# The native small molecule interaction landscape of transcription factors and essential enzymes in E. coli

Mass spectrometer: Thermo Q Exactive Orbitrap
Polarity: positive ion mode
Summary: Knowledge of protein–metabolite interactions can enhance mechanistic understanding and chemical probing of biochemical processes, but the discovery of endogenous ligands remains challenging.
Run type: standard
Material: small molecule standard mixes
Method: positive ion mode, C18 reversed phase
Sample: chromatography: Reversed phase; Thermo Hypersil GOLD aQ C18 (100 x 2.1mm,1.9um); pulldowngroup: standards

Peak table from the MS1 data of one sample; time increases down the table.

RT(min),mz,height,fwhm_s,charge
4.36,297.113,5.8e5,5,1
4.40,237.149,8.3e5,5,1
4.40,325.202,7.5e5,5,1
4.40,387.194,4.4e5,5,-
4.44,273.206,5.3e5,6,1
4.44,331.121,3.6e5,6,-
4.47,297.113,7.5e5,6,1
4.49,355.264,1.0e6,6,1
4.49,373.274,1.0e6,4,1
4.51,395.364,2.1e6,5,1
4.51,354.285,7.8e5,4,-
4.51,399.147,4.3e5,5,1
4.51,327.217,3.9e5,5,1
4.51,367.210,3.8e5,6,1
4.53,312.160,2.6e6,6,1
4.54,427.118,1.6e6,6,1
4.56,309.204,3.9e5,8,1
4.58,357.279,4.0e7,4,1
4.58,447.219,8.9e6,4,1
4.58,235.169,2.5e6,5,1
4.58,339.269,1.6e6,5,1
4.58,415.282,1.2e6,4,1
4.58,195.174,8.3e5,6,1
4.58,317.202,6.5e5,20,1
4.58,275.200,6.1e5,4,1
4.58,445.224,5.7e5,4,1
4.58,411.198,5.0e5,4,1
4.58,429.208,5.0e5,4,1
4.58,221.154,4.8e5,5,1
4.58,431.247,4.7e5,5,1
4.58,321.258,4.7e5,5,1
4.61,318.300,6.7e5,7,1
4.63,249.185,6.7e5,5,1
4.65,379.084,1.6e6,5,1
4.65,266.959,4.1e5,5,-
4.67,301.141,3.4e6,5,1
4.67,167.034,1.2e6,5,1
4.67,279.159,1.1e6,5,1
4.67,163.039,4.0e5,6,-
4.74,274.274,1.5e7,8,1
4.75,290.269,1.6e6,8,1
4.82,230.248,5.2e7,7,1
4.82,212.237,8.6e5,7,1
4.82,274.255,6.0e5,7,1
4.86,301.141,3.2e6,6,1
4.86,279.159,2.7e6,6,1
4.86,205.086,1.8e6,5,1
4.86,379.084,1.3e6,5,1
4.86,167.073,5.4e5,32,-
4.89,301.237,7.6e5,5,1
4.89,309.204,6.9e5,6,1
4.89,315.253,4.9e5,5,1
4.89,359.152,4.2e5,5,1
4.89,287.222,4.1e5,6,1
4.93,288.290,6.2e5,22,1
4.95,395.241,3.5e5,6,1
4.98,186.222,5.5e5,10,1
5.00,191.143,3.8e5,7,1
5.02,519.144,6.6e5,9,1
5.11,351.251,4.8e5,8,1
5.15,309.204,8.7e5,7,1
5.15,199.169,5.9e5,7,1
5.33,228.232,5.7e5,10,1
5.40,592.542,5.5e5,5,1
5.46,223.064,6.4e5,8,-
5.46,237.079,4.2e5,10,-
5.49,407.279,1.0e6,5,1
5.49,429.261,6.3e5,15,1
5.49,427.246,5.8e5,5,1
5.49,405.264,4.0e5,5,1
5.51,318.300,4.1e5,12,1
5.55,302.305,8.1e5,12,1
5.60,468.390,7.3e5,9,1
5.60,424.363,3.9e5,9,1
5.62,512.416,6.6e5,9,1
5.62,427.246,5.1e5,6,-
5.62,556.442,4.4e5,12,1
5.63,393.298,6.9e5,9,1
5.65,475.297,4.0e5,14,1
5.67,389.269,9.7e5,12,1
5.72,715.196,3.9e5,10,1
5.79,637.306,2.9e6,6,1
5.79,654.332,7.2e5,5,1
5.79,659.287,4.0e5,6,1
5.86,526.431,1.2e6,9,1
5.86,438.379,9.2e5,10,1
5.88,482.405,1.5e6,9,1
5.88,570.457,7.9e5,9,1
5.88,321.261,7.2e5,61,1
5.88,614.484,5.3e5,10,1
5.88,443.334,3.9e5,9,1
5.88,658.510,3.6e5,9,1
5.97,299.062,9.7e5,5,-
5.97,297.082,8.4e5,6,-
5.98,256.263,3.5e6,6,1
6.02,226.951,4.7e5,4,-
6.12,331.217,1.6e7,76,1
6.12,331.284,5.4e6,6,1
6.12,431.209,1.4e6,6,1
6.12,435.344,8.5e5,11,1
6.12,496.420,8.4e5,11,1
6.12,226.951,5.6e5,4,-
6.12,379.262,4.5e5,7,1
6.12,374.307,4.3e5,6,1
6.14,313.273,1.3e7,6,1
6.14,353.266,1.1e7,6,1
6.14,341.287,1.5e6,96,1
6.14,330.209,1.3e6,63,-
6.14,239.237,1.2e6,6,1
6.14,540.447,6.6e5,10,1
6.14,584.473,4.4e5,11,1
6.14,271.263,4.0e5,7,1
6.15,166.112,2.4e6,52,2
6.15,323.276,1.3e6,85,1
6.15,452.394,6.9e5,11,1
6.15,196.112,5.7e5,57,1
6.17,282.279,1.9e6,11,1
6.25,355.302,8.8e5,75,1
6.27,449.360,4.3e5,11,1
6.27,604.405,3.6e5,12,1
6.39,371.101,1.2e6,6,1
6.39,338.341,1.1e6,7,1
6.39,355.070,7.1e5,6,1
6.39,478.178,3.5e5,5,1
6.41,327.289,4.4e5,60,1
6.42,315.232,3.7e5,5,-
6.44,365.284,8.7e5,63,1
6.44,381.317,4.9e5,76,1
6.48,325.292,1.4e7,61,1
6.48,329.177,2.3e6,6,1
6.48,311.166,2.1e6,6,1
6.48,343.193,1.3e6,6,1
6.48,271.263,1.1e6,7,1
6.48,567.407,5.3e5,4,1
6.51,284.295,3.8e6,7,1
6.54,557.208,7.7e5,6,1
6.56,477.391,9.8e5,12,1
6.58,310.310,7.1e5,8,-
6.58,483.440,4.3e5,15,1
6.61,341.305,2.1e7,6,1
6.61,381.297,1.8e7,6,1
6.61,359.315,1.0e7,6,1
6.61,267.268,1.5e6,7,1
6.61,459.240,1.2e6,6,1
6.61,376.341,8.7e5,6,1
6.61,285.278,6.6e5,6,1
6.61,299.294,6.0e5,6,1
6.61,407.293,4.9e5,7,1
6.61,402.338,4.8e5,5,1
6.61,712.644,4.4e5,7,1
6.61,451.326,3.6e5,61,-
6.63,379.300,5.9e5,46,-
6.64,437.311,3.9e5,52,1
6.69,391.284,2.2e7,5,1
6.69,413.266,1.1e7,5,1
6.69,279.159,2.8e6,5,1
6.69,167.034,8.8e5,5,-
6.69,436.341,6.0e5,5,1
6.69,491.208,5.6e5,5,1
6.69,491.407,5.4e5,11,1
6.69,163.039,4.0e5,6,-
6.71,674.483,4.9e5,6,1
6.71,679.438,3.9e5,6,1
6.72,413.344,4.2e5,58,1
6.74,226.951,8.2e5,4,-
6.77,369.318,7.7e5,55,1
6.79,688.499,1.1e6,6,1
6.81,459.302,1.1e6,5,1
6.81,489.313,8.3e5,6,1
6.81,693.454,8.3e5,6,1
6.84,980.277,4.4e5,41,1
6.91,435.344,3.5e5,7,-
6.92,353.323,4.2e5,54,1
6.94,585.240,3.1e6,5,1
6.94,339.198,1.4e6,6,1
6.94,519.438,1.2e6,11,1
6.94,357.208,1.1e6,6,1
6.94,371.224,7.2e5,6,1
6.94,299.294,6.0e5,6,1
6.94,525.488,5.2e5,15,1
6.94,590.195,4.7e5,5,1
6.94,307.261,4.4e5,6,-
6.94,461.435,3.7e5,10,1
6.96,595.584,5.4e5,6,1
6.98,312.326,5.8e5,7,1
7.01,338.341,4.1e6,6,1
7.04,492.193,6.1e5,9,1
7.08,533.454,5.2e5,12,1
7.11,494.319,7.6e6,6,1
7.11,477.293,6.3e6,6,1
7.11,421.230,1.9e6,6,1
7.11,499.274,1.7e6,6,1
7.11,365.167,9.2e5,6,1
7.11,253.042,4.2e5,5,-
7.13,639.629,6.8e6,28,1
7.13,367.300,6.0e5,60,1
7.13,419.337,4.3e5,44,1
7.13,345.319,4.0e5,48,1
7.14,385.331,8.8e5,94,1
7.14,716.530,5.4e5,5,1
7.14,581.568,4.6e5,6,1
7.14,271.263,4.1e5,7,-
7.14,721.484,3.5e5,7,1
7.16,383.333,8.2e5,65,-
7.18,359.333,8.0e5,42,1
7.26,587.309,6.4e5,8,1
7.28,226.951,7.4e5,5,-
7.28,679.448,5.8e5,5,1
7.31,613.271,7.9e6,5,1
7.31,618.227,1.4e6,6,1
7.31,561.485,9.8e5,11,1
7.31,567.534,5.5e5,16,1
7.33,593.598,4.9e6,35,-
7.38,594.601,2.0e6,35,1
7.38,615.580,1.1e6,43,1
7.38,566.212,4.3e5,9,1
7.40,411.419,4.0e5,18,1
7.41,476.198,1.4e6,5,1
7.41,365.321,6.0e5,5,-
7.41,369.122,4.9e5,5,1
7.41,459.172,4.1e5,5,1
7.43,753.428,1.5e7,17,1
7.43,758.383,3.4e6,18,1
7.45,632.276,1.1e6,5,1
7.45,536.165,1.1e6,6,1
7.45,575.501,4.1e5,12,1
7.60,400.350,5.9e5,66,-
7.63,329.323,1.0e7,104,1
7.63,311.312,1.4e6,61,-
7.63,309.297,6.8e5,96,1
7.65,399.347,2.0e6,69,-
7.65,481.473,9.2e5,8,1
7.65,226.951,8.3e5,7,-
7.65,371.370,7.1e5,75,1
7.65,397.349,4.5e5,69,-
7.65,692.522,3.6e5,133,1
7.67,343.339,6.7e7,101,1
7.67,315.307,5.5e5,65,1
7.68,603.532,8.7e5,10,1
7.68,609.581,4.7e5,18,1
7.68,619.525,3.8e5,21,1
7.70,641.303,1.1e7,6,1
7.70,646.258,2.4e6,6,1
7.70,579.532,5.9e5,18,1
7.74,653.644,5.4e5,75,-
7.75,550.217,4.2e6,6,1
7.75,625.381,1.9e6,9,1
7.75,427.378,8.4e5,87,1
7.75,533.191,3.6e5,5,1
7.77,537.571,4.4e5,16,1
7.79,610.184,2.2e6,5,1
7.84,660.308,4.3e6,6,1
7.84,970.613,4.3e5,6,1
7.85,682.290,1.5e6,6,1
8.07,365.321,8.7e5,4,-
8.07,226.951,6.5e5,4,-
8.09,509.504,8.0e6,7,1
8.09,531.486,1.7e6,6,1
8.11,624.236,1.8e6,6,1
8.11,684.203,9.2e5,6,1
8.14,645.579,4.9e5,11,1
8.18,669.334,7.8e6,6,1
8.18,674.289,2.1e6,6,1
8.24,365.321,6.7e5,4,1
8.28,780.634,3.9e5,121,-
8.29,663.453,1.9e8,7,1
8.29,685.435,1.8e7,7,1
8.29,764.573,1.1e7,7,1
8.29,721.506,6.8e6,7,1
8.29,973.758,4.9e6,5,1
8.29,708.511,4.8e6,7,1
8.29,750.558,3.9e6,7,1
8.29,736.542,3.7e6,7,1
8.29,607.390,2.9e6,6,1
8.29,680.479,1.8e6,7,1
8.29,694.495,1.6e6,7,1
8.29,327.077,6.7e5,6,1
8.29,731.490,5.7e5,7,1
8.29,993.662,4.3e5,7,1
8.29,790.402,3.6e5,6,1
8.36,523.519,7.3e5,7,1
8.51,698.255,3.9e5,7,1
8.58,328.339,1.5e6,29,-
8.58,365.321,8.7e5,8,1
8.58,226.951,8.1e5,4,-
8.67,537.535,1.4e8,8,1
8.67,559.517,2.7e7,7,1
8.67,282.278,3.4e6,8,1
8.67,582.592,2.9e6,8,1
8.67,281.294,7.8e5,8,1
8.67,847.840,4.7e5,8,1
8.68,595.587,3.7e6,8,1
8.68,610.624,1.6e6,8,1
8.73,697.365,2.3e6,7,1
8.73,702.320,6.8e5,7,1
8.78,809.490,2.3e6,22,1
8.80,814.446,7.7e5,21,1
8.99,226.951,6.1e5,5,-
9.01,551.551,1.6e6,8,1
9.20,781.460,8.9e6,17,1
9.20,786.415,2.7e6,15,1
9.42,610.624,3.6e6,10,1
9.42,596.610,3.9e5,10,1
9.43,565.566,1.1e8,10,1
9.43,587.548,2.3e7,10,1
9.43,623.619,5.1e6,10,1
9.43,638.655,2.2e6,10,1
9.43,282.278,1.5e6,12,1
9.43,310.309,1.1e6,10,1
9.43,647.558,1.0e6,15,1
9.43,652.672,4.5e5,9,1
9.47,607.565,8.1e5,17,1
9.49,725.396,5.6e5,8,1
